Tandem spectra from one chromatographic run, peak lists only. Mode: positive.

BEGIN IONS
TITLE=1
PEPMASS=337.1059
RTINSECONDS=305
187.138 26
218.855 15
233.029 30
260.092 23
272.882 16
277.910 29
279.943 25
282.880 12
288.940 20
292.354 22
297.899 17
306.867 8
308.010 5
308.966 14
319.136 20
335.174 35
335.214 20
337.103 100
END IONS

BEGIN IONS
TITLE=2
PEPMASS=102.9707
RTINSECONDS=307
84.958 23
90.525 100
END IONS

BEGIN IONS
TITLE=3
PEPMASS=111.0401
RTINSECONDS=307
87.006 100
88.023 40
98.006 78
100.031 65
END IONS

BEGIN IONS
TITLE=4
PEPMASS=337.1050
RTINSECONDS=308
101.058 12
107.085 11
116.125 4
182.905 16
187.030 11
190.123 17
221.122 15
223.131 8
254.871 17
266.931 12
273.184 15
294.946 12
319.232 22
321.089 14
321.179 14
335.222 37
337.107 100
END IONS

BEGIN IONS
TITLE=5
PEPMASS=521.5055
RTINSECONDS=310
111.082 24
256.886 21
265.882 27
275.959 22
301.920 24
349.940 24
399.713 25
443.667 24
450.779 23
467.336 32
474.782 25
499.487 21
499.511 21
507.497 100
508.000 48
518.818 21
519.271 24
519.314 46
END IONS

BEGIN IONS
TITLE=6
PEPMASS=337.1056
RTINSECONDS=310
175.074 15
191.105 16
208.109 19
220.176 19
258.040 22
273.893 21
279.187 11
282.189 17
300.886 4
315.064 18
330.401 23
335.176 26
335.223 10
337.104 100
END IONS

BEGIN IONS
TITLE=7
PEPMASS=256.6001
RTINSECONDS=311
103.049 29
119.088 29
125.096 29
140.985 38
147.038 29
161.014 47
169.048 29
178.061 29
179.061 40
191.041 28
203.024 49
214.073 29
219.089 35
227.071 50
234.935 35
236.092 68
245.095 92
254.098 100
END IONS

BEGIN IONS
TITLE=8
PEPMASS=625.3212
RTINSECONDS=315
95.047 43
103.075 40
117.053 35
148.124 44
326.206 35
328.886 37
352.216 34
352.877 35
383.069 57
384.269 37
387.193 35
397.858 43
467.195 38
535.769 32
561.142 50
600.761 47
622.037 100
623.006 34
END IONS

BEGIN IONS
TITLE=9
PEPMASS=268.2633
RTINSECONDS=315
198.114 11
216.963 7
247.085 7
268.263 100
END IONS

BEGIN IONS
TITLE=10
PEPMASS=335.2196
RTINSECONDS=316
86.097 11
201.134 14
221.052 19
228.115 15
249.139 16
289.004 13
319.229 13
333.202 8
333.237 4
335.216 100
END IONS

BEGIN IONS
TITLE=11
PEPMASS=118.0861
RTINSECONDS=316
118.034 26
118.087 100
END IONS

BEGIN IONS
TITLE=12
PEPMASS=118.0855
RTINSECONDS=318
100.024 12
118.087 100
END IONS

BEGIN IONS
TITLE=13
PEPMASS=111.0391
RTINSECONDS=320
79.018 27
88.025 91
88.090 3
96.011 25
97.029 100
109.034 7
END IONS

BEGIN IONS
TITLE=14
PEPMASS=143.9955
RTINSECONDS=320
84.970 100
106.944 42
END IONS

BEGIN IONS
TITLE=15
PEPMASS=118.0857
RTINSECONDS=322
115.502 20
118.087 100
END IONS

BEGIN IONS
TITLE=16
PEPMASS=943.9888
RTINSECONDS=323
167.154 29
176.030 26
239.157 52
272.135 39
311.115 38
337.099 35
338.114 26
386.073 34
448.368 29
468.798 24
471.039 32
489.213 26
524.582 32
564.964 25
617.982 28
657.727 43
898.838 31
943.991 100
END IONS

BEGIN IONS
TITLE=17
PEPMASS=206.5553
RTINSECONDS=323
97.103 9
105.034 100
105.145 5
106.035 8
160.988 3
179.002 27
180.008 6
188.972 6
195.046 43
197.010 41
198.015 5
202.023 6
END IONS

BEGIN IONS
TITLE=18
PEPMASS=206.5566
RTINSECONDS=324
105.034 100
106.036 6
109.071 5
161.003 6
162.007 4
179.002 18
182.974 6
195.053 8
196.054 4
196.948 6
197.013 62
198.021 4
199.014 2
204.052 16
END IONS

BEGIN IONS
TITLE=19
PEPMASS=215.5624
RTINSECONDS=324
95.051 20
105.032 100
107.036 18
125.105 15
179.001 42
195.049 16
197.011 41
204.051 7
205.016 18
206.806 5
207.071 27
END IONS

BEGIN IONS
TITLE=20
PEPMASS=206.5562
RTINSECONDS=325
100.992 13
105.032 100
149.008 19
160.992 11
178.999 59
195.042 12
204.049 29
204.847 11
END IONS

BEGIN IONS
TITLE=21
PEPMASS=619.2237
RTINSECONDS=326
111.082 18
142.121 15
196.116 24
207.103 15
261.873 17
283.019 16
337.109 16
368.882 17
393.226 15
423.181 14
469.044 28
470.044 17
478.293 17
499.050 14
531.916 16
585.388 16
617.349 20
619.227 100
END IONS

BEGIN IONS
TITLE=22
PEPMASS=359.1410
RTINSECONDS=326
113.129 8
136.917 12
149.060 35
154.932 20
172.944 12
190.952 13
208.963 9
243.150 8
284.889 8
305.112 9
323.120 8
323.209 8
341.131 100
341.241 9
341.391 10
342.128 15
349.120 8
359.142 60
END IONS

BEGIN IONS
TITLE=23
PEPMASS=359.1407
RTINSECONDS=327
136.920 11
154.930 16
172.942 32
189.127 9
190.958 37
221.129 10
235.079 10
242.910 15
273.091 15
297.211 10
314.218 7
324.119 9
325.127 9
341.129 100
343.113 9
346.398 9
349.006 9
357.196 15
END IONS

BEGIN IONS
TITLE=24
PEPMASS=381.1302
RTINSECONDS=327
148.127 34
154.933 23
174.937 33
197.054 26
225.152 21
243.165 26
261.185 21
295.134 25
341.127 31
343.134 34
344.865 29
352.140 28
352.884 30
357.668 23
359.148 47
359.341 28
361.130 29
381.130 100
END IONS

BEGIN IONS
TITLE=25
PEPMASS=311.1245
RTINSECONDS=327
112.121 20
142.935 22
168.144 10
179.000 20
189.111 15
227.061 25
237.075 16
254.879 29
261.062 15
273.144 22
292.900 12
293.163 27
293.207 36
295.198 13
296.282 24
303.826 17
309.163 28
311.125 100
END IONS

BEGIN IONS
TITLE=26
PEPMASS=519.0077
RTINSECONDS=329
123.081 24
165.162 23
167.031 21
190.983 23
229.904 24
241.144 26
244.163 24
283.169 21
302.163 26
311.040 20
341.845 23
413.002 21
455.455 21
498.502 35
503.298 28
507.497 100
511.523 26
517.320 23
END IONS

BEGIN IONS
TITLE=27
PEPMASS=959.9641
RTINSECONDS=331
191.044 41
277.117 34
292.165 28
359.194 30
382.129 35
441.166 33
509.790 31
569.249 35
649.096 35
673.244 29
748.953 34
751.504 32
764.673 34
791.502 31
891.462 29
923.304 28
937.992 52
959.958 100
END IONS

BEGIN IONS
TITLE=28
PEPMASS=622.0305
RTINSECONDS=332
99.043 15
171.100 15
175.075 11
178.132 11
203.989 13
292.895 12
374.824 13
407.852 15
407.943 14
415.854 15
417.361 13
439.210 13
455.965 15
505.972 15
558.025 13
566.685 12
619.382 22
622.029 100
END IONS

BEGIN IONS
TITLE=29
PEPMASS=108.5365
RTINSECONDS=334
79.016 53
90.524 38
90.950 31
98.517 72
99.532 100
END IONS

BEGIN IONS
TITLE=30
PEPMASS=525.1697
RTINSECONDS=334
103.076 15
109.064 18
221.137 17
275.126 14
287.162 16
330.842 15
334.798 19
347.186 17
411.814 14
419.830 14
439.035 15
446.135 14
467.354 14
496.828 21
508.302 14
516.231 19
523.057 16
525.174 100
END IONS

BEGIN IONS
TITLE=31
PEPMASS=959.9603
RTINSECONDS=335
133.083 10
191.072 14
253.137 12
307.047 11
339.056 14
443.197 11
457.029 14
497.261 13
528.996 15
531.230 10
574.976 11
687.461 18
729.176 18
737.304 12
758.796 15
863.873 10
957.446 11
959.969 100
END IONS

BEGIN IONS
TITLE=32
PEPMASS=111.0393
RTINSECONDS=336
87.004 55
98.085 36
99.014 100
END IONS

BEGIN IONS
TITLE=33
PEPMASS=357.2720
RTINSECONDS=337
120.065 21
130.050 100
211.209 20
229.074 14
230.930 16
281.112 15
299.166 16
303.372 16
309.906 20
310.933 14
311.272 16
331.218 17
333.318 13
340.261 16
341.239 23
348.163 13
355.292 16
357.269 55
END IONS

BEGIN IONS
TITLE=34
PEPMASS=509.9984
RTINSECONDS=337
189.118 26
193.053 28
225.108 29
233.181 26
278.148 23
281.887 25
307.190 39
329.879 28
412.792 25
432.385 24
434.319 29
451.498 27
462.283 26
491.266 54
498.489 42
506.816 44
507.498 100
508.317 36
END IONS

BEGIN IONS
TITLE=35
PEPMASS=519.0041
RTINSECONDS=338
95.013 27
277.151 20
291.161 23
329.193 22
366.793 19
375.671 27
395.782 19
410.792 20
445.809 25
462.718 24
471.808 25
493.721 25
498.487 100
501.981 23
507.499 69
508.520 21
510.003 32
517.002 19
END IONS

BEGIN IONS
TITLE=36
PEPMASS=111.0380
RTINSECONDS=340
97.031 100
98.999 11
END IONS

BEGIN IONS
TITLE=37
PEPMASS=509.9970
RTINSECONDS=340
95.012 26
184.074 28
209.118 37
229.926 40
248.060 31
249.075 29
277.116 24
311.188 37
337.885 27
342.004 22
393.119 27
415.227 23
451.485 24
459.070 38
464.806 26
498.498 100
507.503 95
507.749 27
END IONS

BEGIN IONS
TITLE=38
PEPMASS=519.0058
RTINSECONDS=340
104.111 27
184.072 80
197.051 28
209.111 29
211.062 26
299.883 26
323.158 25
379.872 27
400.316 25
412.151 25
421.252 30
463.245 26
463.278 27
498.494 72
502.337 27
507.496 100
517.321 34
517.388 37
END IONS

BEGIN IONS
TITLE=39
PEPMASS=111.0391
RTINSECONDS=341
88.033 100
92.941 38
96.013 77
99.885 10
END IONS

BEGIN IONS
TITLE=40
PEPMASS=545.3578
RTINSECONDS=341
99.046 9
161.111 10
175.125 11
188.150 11
197.099 10
296.837 13
301.098 8
338.897 11
362.832 9
408.361 10
428.835 12
438.679 8
439.352 11
442.156 9
467.345 10
510.961 9
543.342 10
545.366 100
END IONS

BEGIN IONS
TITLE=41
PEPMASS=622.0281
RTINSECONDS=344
249.113 18
259.120 23
297.166 20
316.155 21
339.107 20
356.809 36
359.870 19
377.222 18
408.859 21
423.161 19
429.372 24
443.809 18
460.328 22
484.910 24
519.879 22
540.005 27
620.355 36
622.029 100
END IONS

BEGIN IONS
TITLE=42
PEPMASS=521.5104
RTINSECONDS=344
93.064 29
104.108 30
303.915 29
348.274 25
368.985 29
400.339 28
407.991 27
425.205 34
438.040 30
449.809 25
450.526 34
451.490 26
452.001 38
489.702 26
498.501 100
503.346 28
507.496 52
516.496 42
END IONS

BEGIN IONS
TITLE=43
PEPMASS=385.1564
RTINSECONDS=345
127.150 6
175.109 11
194.121 6
223.141 7
225.154 12
241.144 8
243.162 11
267.165 7
287.191 40
288.188 10
296.296 13
305.207 12
331.886 8
349.130 12
359.866 7
367.147 60
368.144 12
385.159 100
END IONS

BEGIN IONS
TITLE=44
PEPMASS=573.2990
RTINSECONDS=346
104.078 14
109.096 15
149.101 20
201.042 18
201.083 15
237.111 14
290.151 15
295.127 19
313.277 100
355.115 14
355.152 15
393.219 14
405.211 14
424.168 14
427.241 13
449.236 17
542.956 22
556.295 16
END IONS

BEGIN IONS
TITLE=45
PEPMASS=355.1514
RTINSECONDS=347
123.114 9
125.093 5
142.939 26
149.136 7
190.957 6
206.093 8
232.850 6
259.091 6
269.921 7
272.883 11
282.282 7
297.189 7
308.904 10
336.156 6
337.264 6
337.896 6
339.208 6
355.154 100
END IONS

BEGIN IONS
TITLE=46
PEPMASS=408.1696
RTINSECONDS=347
225.153 48
233.067 18
238.044 19
243.165 22
259.162 38
262.180 16
285.181 16
287.191 39
303.151 27
305.197 40
321.184 20
349.157 21
367.143 47
368.153 31
370.215 20
385.155 100
386.262 16
396.724 16
END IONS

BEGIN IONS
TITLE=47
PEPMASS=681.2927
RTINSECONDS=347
125.096 11
289.190 9
355.149 35
366.151 9
377.175 9
382.859 10
395.244 8
405.231 9
469.085 14
473.146 8
487.087 14
521.388 15
581.355 14
588.016 8
597.334 10
599.372 16
601.311 11
681.302 100
END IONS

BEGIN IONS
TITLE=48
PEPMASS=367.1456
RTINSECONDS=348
129.091 4
176.902 4
190.949 3
222.126 3
225.150 6
243.163 22
243.220 3
259.152 10
261.174 12
269.179 6
287.189 24
291.276 3
305.201 19
306.206 8
349.140 8
365.196 7
365.272 6
367.146 100
END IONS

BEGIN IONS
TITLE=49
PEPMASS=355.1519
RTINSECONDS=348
136.924 6
142.938 9
183.118 4
187.150 5
200.793 5
236.983 4
258.148 4
263.076 4
282.288 4
283.291 3
297.210 13
326.196 6
331.216 5
331.305 4
353.094 4
353.184 4
353.236 6
355.154 100
END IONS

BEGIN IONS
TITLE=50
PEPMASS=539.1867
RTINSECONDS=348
95.082 47
152.979 65
217.081 50
223.168 55
235.135 83
259.160 39
261.175 76
284.023 43
285.140 58
285.989 48
304.198 42
371.173 43
462.362 48
479.310 63
503.944 62
507.501 37
518.271 39
537.350 100
END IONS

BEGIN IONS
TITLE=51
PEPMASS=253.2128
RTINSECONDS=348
123.082 23
163.100 15
181.153 25
193.155 12
194.871 5
195.128 15
198.966 17
235.209 58
253.215 100
END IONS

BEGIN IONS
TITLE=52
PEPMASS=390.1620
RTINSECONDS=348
93.069 17
229.154 18
231.038 17
243.164 21
265.166 23
285.098 25
287.113 19
287.184 30
298.299 22
306.219 17
307.199 19
311.217 18
360.369 20
367.151 62
376.657 17
385.154 100
388.152 28
388.360 30
END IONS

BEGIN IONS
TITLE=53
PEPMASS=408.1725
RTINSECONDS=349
99.117 19
202.113 18
235.858 23
261.168 60
266.853 19
287.185 100
301.151 24
303.159 21
305.197 44
325.160 21
336.186 35
346.183 18
367.146 68
368.158 19
385.155 91
389.144 25
399.182 20
401.213 23
END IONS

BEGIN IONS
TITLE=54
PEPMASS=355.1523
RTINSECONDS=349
142.936 12
207.206 7
247.080 8
257.040 2
272.883 6
275.191 5
294.912 4
297.289 2
311.181 6
315.093 4
331.214 6
335.155 7
338.873 6
352.927 2
353.188 9
355.152 100
END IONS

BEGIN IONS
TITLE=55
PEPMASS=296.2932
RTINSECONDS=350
121.065 7
212.928 5
234.026 11
266.954 6
276.895 5
279.227 6
280.242 13
296.295 100
END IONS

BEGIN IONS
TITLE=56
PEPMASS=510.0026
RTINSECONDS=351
161.099 25
165.127 27
166.041 27
223.144 25
263.080 28
304.121 24
355.159 25
389.224 24
396.275 27
419.723 26
424.493 36
484.879 26
498.292 31
498.513 25
498.604 22
499.843 27
507.439 31
507.496 100
END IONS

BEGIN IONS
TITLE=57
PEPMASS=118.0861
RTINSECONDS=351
118.087 100
118.357 4
END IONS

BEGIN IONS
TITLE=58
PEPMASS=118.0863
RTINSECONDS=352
100.028 10
118.087 100
END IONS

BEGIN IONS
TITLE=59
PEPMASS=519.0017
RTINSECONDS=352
147.117 20
149.094 19
150.965 19
191.061 19
230.100 29
234.127 21
273.156 30
371.844 19
377.188 22
438.318 20
469.322 18
499.207 22
507.498 100
507.998 28
516.309 18
516.504 22
516.817 19
517.379 21
END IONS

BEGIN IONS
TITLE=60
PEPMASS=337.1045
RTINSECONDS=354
87.046 14
176.897 24
209.058 30
233.073 17
270.155 27
277.092 4
317.171 17
318.048 19
318.898 30
321.210 6
322.304 13
327.876 18
335.167 17
335.223 14
337.106 100
END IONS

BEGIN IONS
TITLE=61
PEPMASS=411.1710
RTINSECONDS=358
223.139 4
225.151 9
243.163 17
259.159 4
261.174 8
269.180 3
287.188 11
288.188 3
292.825 3
305.200 11
313.202 6
323.227 3
331.219 38
332.218 4
333.223 3
349.223 7
393.162 20
411.171 100
END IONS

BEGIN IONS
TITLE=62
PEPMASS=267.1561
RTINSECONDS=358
109.100 38
127.148 25
203.137 96
212.924 63
231.096 68
236.143 100
249.023 66
250.931 64
265.142 53
END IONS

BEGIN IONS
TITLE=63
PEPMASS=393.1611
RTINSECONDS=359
97.103 23
112.992 27
190.913 31
213.109 25
225.153 46
243.159 49
253.211 26
261.175 42
262.106 31
297.242 100
313.212 24
314.206 47
329.190 25
331.218 37
332.217 31
333.211 28
333.264 35
373.008 33
END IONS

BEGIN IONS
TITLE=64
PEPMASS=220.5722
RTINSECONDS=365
105.034 100
106.039 11
161.090 20
161.999 14
179.002 22
182.919 24
197.009 16
209.068 46
210.136 23
215.022 29
217.011 10
218.056 11
END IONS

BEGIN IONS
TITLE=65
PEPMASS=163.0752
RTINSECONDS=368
84.959 11
105.034 24
106.037 10
163.073 100
END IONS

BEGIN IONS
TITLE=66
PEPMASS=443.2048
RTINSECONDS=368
89.061 14
133.084 9
177.127 4
193.066 7
195.125 15
196.123 9
358.191 3
363.245 5
363.310 100
364.312 24
365.314 8
366.876 4
392.347 3
419.184 4
421.167 4
437.189 7
441.180 4
443.207 61
END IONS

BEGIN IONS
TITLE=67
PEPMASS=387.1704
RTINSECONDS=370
172.943 13
190.958 20
210.984 11
219.098 7
229.074 9
238.134 7
271.198 8
315.859 8
321.718 9
322.220 9
333.159 8
334.202 8
351.157 17
359.864 10
369.164 100
370.164 11
371.191 8
387.171 87
END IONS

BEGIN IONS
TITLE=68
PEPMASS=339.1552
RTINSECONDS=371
121.105 6
142.939 15
144.937 9
154.994 2
181.020 8
241.903 11
292.888 5
308.893 8
319.224 7
321.329 11
324.250 11
337.109 23
337.230 9
337.266 7
339.158 100
END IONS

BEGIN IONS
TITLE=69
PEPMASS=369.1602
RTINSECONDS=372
99.083 17
99.116 17
136.923 22
153.104 19
172.941 17
190.954 62
190.981 18
191.951 14
208.964 26
263.128 15
264.913 20
268.263 24
283.207 25
333.136 19
351.178 28
358.168 17
367.280 16
369.164 100
END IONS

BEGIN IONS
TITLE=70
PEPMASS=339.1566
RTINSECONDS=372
142.939 36
160.052 20
173.036 8
185.098 14
219.068 12
268.871 10
270.933 18
281.096 23
294.136 11
307.672 19
319.383 12
330.181 13
337.111 25
337.201 16
339.158 100
END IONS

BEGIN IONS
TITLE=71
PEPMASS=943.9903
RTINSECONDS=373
153.071 8
184.072 8
245.149 7
253.124 6
253.153 6
269.129 7
292.184 7
385.246 6
486.894 7
505.216 14
506.336 7
653.724 7
834.774 7
921.273 7
941.589 6
942.349 7
942.482 6
943.991 100
END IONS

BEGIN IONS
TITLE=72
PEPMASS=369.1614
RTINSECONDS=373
99.046 25
154.927 21
167.093 24
172.941 71
190.954 34
193.948 31
251.092 28
271.154 25
289.188 21
311.205 26
322.899 35
327.890 34
329.200 23
335.172 25
345.208 22
353.250 23
355.205 27
369.159 100
END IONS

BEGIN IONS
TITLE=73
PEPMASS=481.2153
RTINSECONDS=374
149.136 10
189.161 11
207.059 16
235.132 12
241.137 11
243.161 15
291.204 10
299.249 12
304.052 11
305.020 12
330.188 10
331.214 10
401.256 18
419.274 14
422.209 10
439.321 11
463.311 15
481.217 100
END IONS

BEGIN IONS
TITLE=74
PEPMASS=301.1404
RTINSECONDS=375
90.052 2
133.085 8
190.092 12
212.958 4
256.227 7
265.158 8
281.256 7
292.923 14
301.142 100
END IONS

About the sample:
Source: Homo sapiens
MS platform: maXis
Clinical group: healthy
Method: C18 reverse phase, ESI positive, maXis
Extract: ethanol-water 1:1
Material: facial skin swab
Study: Shiseido skin samples
Tags: skin, beauty products
Accession: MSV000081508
